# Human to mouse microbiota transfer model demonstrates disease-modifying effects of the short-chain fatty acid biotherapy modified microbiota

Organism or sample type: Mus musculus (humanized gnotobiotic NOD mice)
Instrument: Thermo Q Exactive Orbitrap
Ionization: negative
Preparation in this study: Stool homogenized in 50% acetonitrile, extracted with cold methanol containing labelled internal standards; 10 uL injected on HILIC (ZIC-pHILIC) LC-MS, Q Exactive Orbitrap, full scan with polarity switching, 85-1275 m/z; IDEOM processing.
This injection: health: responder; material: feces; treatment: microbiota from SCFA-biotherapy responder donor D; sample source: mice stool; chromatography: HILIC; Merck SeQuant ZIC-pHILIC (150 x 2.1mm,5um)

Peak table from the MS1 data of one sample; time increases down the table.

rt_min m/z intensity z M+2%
3.14 589.4436 1.2e6 - -
3.14 653.4563 1.0e6 - -
3.14 287.2293 8.3e5 - -
3.14 521.2908 5.1e5 - -
3.14 381.3365 4.9e5 - -
3.16 549.3186 2.9e6 - -
3.17 523.3046 2.3e6 1 -
3.17 568.4644 1.2e6 1 -
3.17 525.3223 9.9e5 - -
3.17 602.4423 6.8e5 - -
3.19 566.3517 1.5e6 - -
3.19 286.7239 1.2e6 - -
3.19 810.5480 1.2e6 - -
3.20 367.3575 1.5e6 - -
3.20 555.4399 1.2e6 - -
3.22 445.3314 3.3e6 - -
3.22 429.3730 2.2e6 - -
3.22 303.7269 1.8e6 - -
3.22 505.2979 1.7e6 - -
3.22 551.3344 1.3e6 - -
3.22 375.2562 1.2e6 - -
3.23 468.2797 2.4e6 - -
3.23 537.3187 2.2e6 - -
3.23 415.3576 1.9e6 - -
3.23 607.4578 1.8e6 - -
3.25 511.3029 2.2e6 - -
3.25 297.2795 2.0e6 - -
3.25 296.2670 1.8e6 - -
3.28 510.3316 2.2e6 - -
3.32 486.1799 3.3e6 - -
3.32 483.2716 3.1e6 - -
3.37 479.2805 3.1e6 - -
3.51 511.4714 2.7e6 - -
3.52 92.0655 3.0e6 - -
3.58 479.3181 2.5e6 - -
3.61 270.1273 3.1e6 - -
3.61 483.2729 3.0e6 - -
3.64 381.1559 3.1e6 - -
3.66 408.1482 3.1e6 - -
3.67 227.2128 3.3e6 - -
3.69 345.2423 3.3e6 - -
3.69 311.1856 3.0e6 - -
3.69 169.1230 1.7e6 - -
3.70 297.1526 3.4e6 - -
3.70 277.2329 2.3e6 - -
3.70 502.3243 2.2e6 - -
3.72 507.2733 2.9e6 - -
3.72 267.1597 2.5e6 - -
3.73 321.2065 3.3e6 - -
3.73 554.3186 2.7e6 - -
3.73 355.2852 2.1e6 - -
3.73 261.1784 1.9e6 - -
3.76 415.2810 3.1e6 - -
3.78 377.2321 3.4e6 - -
3.78 320.7297 2.8e6 - -
3.78 305.1753 2.5e6 - -
3.78 339.3261 2.5e6 - -
3.78 489.2782 2.1e6 - -
3.79 491.3177 3.4e6 - -
3.82 322.2432 3.4e6 - -
3.82 255.1965 2.8e6 - -
3.82 497.4562 2.7e6 - -
3.82 332.2676 2.3e6 - -
3.82 325.2376 2.2e6 - -
3.84 375.2901 3.3e6 - -
3.84 394.2271 2.0e6 - -
3.88 468.2379 2.6e6 - -
3.90 297.2794 1.9e6 - -
3.91 455.3161 2.6e6 - -
3.93 281.1973 3.3e6 - -
3.93 459.3749 2.5e6 - -
3.94 361.1499 3.2e6 - -
3.94 291.1351 2.5e6 - -
3.94 219.1749 2.5e6 - -
3.94 377.2319 1.9e6 - -
3.96 571.2853 2.8e6 - -
3.96 322.2434 2.6e6 - -
3.96 595.4916 1.5e6 - -
3.97 298.1164 2.3e6 - -
3.97 257.2117 1.7e6 - -
3.99 263.1293 2.0e6 - -
3.99 283.1908 1.8e6 - -
4.02 255.1872 3.3e6 - -
4.02 325.2014 2.5e6 - -
4.02 281.3073 2.5e6 - -
4.02 393.1563 2.4e6 - -
4.03 281.2064 3.1e6 - -
4.03 227.1285 2.9e6 - -
4.03 339.3259 2.1e6 - -
4.05 581.2775 2.9e6 - -
4.05 497.4564 2.4e6 - -
4.05 365.3415 1.9e6 - -
4.06 241.1830 3.0e6 - -
4.06 359.2799 2.4e6 - -
4.09 342.2646 2.3e6 - -
4.09 267.1335 1.6e6 - -
4.11 499.1570 2.8e6 - -
4.11 440.2671 2.4e6 - -
4.11 369.2270 2.4e6 - -
4.12 225.1855 2.3e6 - -
4.12 436.2800 2.2e6 - -
4.12 568.2991 1.9e6 - -
4.14 595.4919 1.7e6 - -
4.15 235.1701 2.4e6 - -
4.15 487.3062 2.2e6 - -
4.15 486.1824 1.9e6 - -
4.15 269.1752 1.8e6 - -
4.17 265.2168 3.0e6 - -
4.17 633.5077 2.1e6 - -
4.18 373.2586 3.3e6 - -
4.20 404.2728 3.3e6 - -
4.20 321.2064 1.6e6 - -
4.21 255.1334 2.4e6 - -
4.21 197.1180 2.2e6 - -
4.23 440.2675 2.6e6 - -
4.23 408.1488 2.4e6 - -
4.24 241.1762 2.3e6 - -
4.26 255.2604 2.9e6 - -
4.26 199.1337 2.8e6 - -
4.26 554.3185 2.8e6 - -
4.26 650.3474 2.4e6 - -
4.26 457.3352 2.2e6 - -
4.26 401.2527 1.6e6 - -
4.27 279.1913 3.2e6 - -
4.27 295.6569 3.0e6 - -
4.27 219.1750 2.4e6 - -
4.27 289.1118 1.9e6 - -
4.27 294.2150 1.8e6 - -
4.27 582.3376 1.6e6 - -
4.29 305.1052 1.8e6 - -
4.29 183.1025 1.6e6 - -
4.30 285.2067 2.6e6 - -
4.30 357.1665 2.4e6 - -
4.30 406.2673 2.0e6 - -
4.32 185.1545 2.2e6 - -
4.32 374.2054 1.4e6 - -
4.33 425.2501 3.0e6 - -
4.33 375.2915 2.8e6 - -
4.33 571.2865 1.8e6 - -
4.33 551.3035 1.8e6 - -
4.33 509.3264 1.8e6 - -
4.35 569.3079 3.2e6 - -
4.35 591.3166 3.1e6 - -
4.35 449.3257 3.0e6 - -
4.35 501.3566 2.9e6 - -
4.35 377.2325 2.3e6 - -
4.35 532.3025 2.1e6 - -
4.35 226.1112 1.6e6 - -
4.35 326.2077 1.4e6 - -
4.36 129.0918 2.0e6 - -
4.36 339.3266 1.5e6 - -
4.38 281.2157 3.0e6 - -
4.38 517.3515 1.8e6 - -
4.39 323.1238 2.4e6 - -
4.39 244.1744 1.3e6 - -
4.39 185.1180 1.2e6 - -
4.41 281.1299 2.7e6 - -
4.41 211.0978 1.7e6 - -
4.41 445.3325 1.4e6 - -
4.41 562.4903 1.4e6 - -
4.42 466.2949 1.5e6 - -
4.44 394.1318 3.1e6 - -
4.44 361.1498 2.0e6 - -
4.44 455.3161 1.9e6 - -
4.44 450.2601 1.5e6 - -
4.44 512.3317 1.5e6 - -
4.44 442.2791 1.5e6 - -
4.44 514.2436 1.4e6 - -
4.45 490.3606 3.3e6 - -
4.45 325.2016 3.2e6 - -
4.45 581.2787 2.1e6 - -
4.45 475.3704 2.1e6 - -
4.45 487.2259 1.6e6 - -
4.47 301.1435 2.4e6 - -
4.47 394.2273 1.9e6 - -
4.47 504.2325 1.5e6 - -
4.47 378.2012 1.4e6 - -
4.47 391.2119 1.3e6 - -
4.47 314.1091 1.3e6 - -
4.48 171.1387 2.9e6 - -
4.48 298.1162 2.4e6 - -
4.48 267.1339 1.8e6 - -
4.48 377.2902 1.8e6 - -
4.48 303.2166 1.5e6 - -
4.48 255.2770 1.5e6 - -
4.48 281.2989 1.4e6 - -
4.48 305.1063 1.4e6 - -
4.48 491.3197 1.3e6 - -
4.48 509.3274 1.2e6 - -
4.48 294.2156 1.1e6 - -
4.50 500.3089 2.7e6 - -
4.50 272.0930 2.5e6 - -
4.50 436.2808 1.9e6 - -
4.50 605.4036 1.8e6 - -
4.51 457.3346 1.6e6 - -
4.51 269.1756 1.5e6 - -
4.53 317.6399 1.8e6 - -
4.53 942.5085 1.6e6 - -
4.53 165.0405 1.2e6 - -
4.53 229.1441 1.0e6 - -
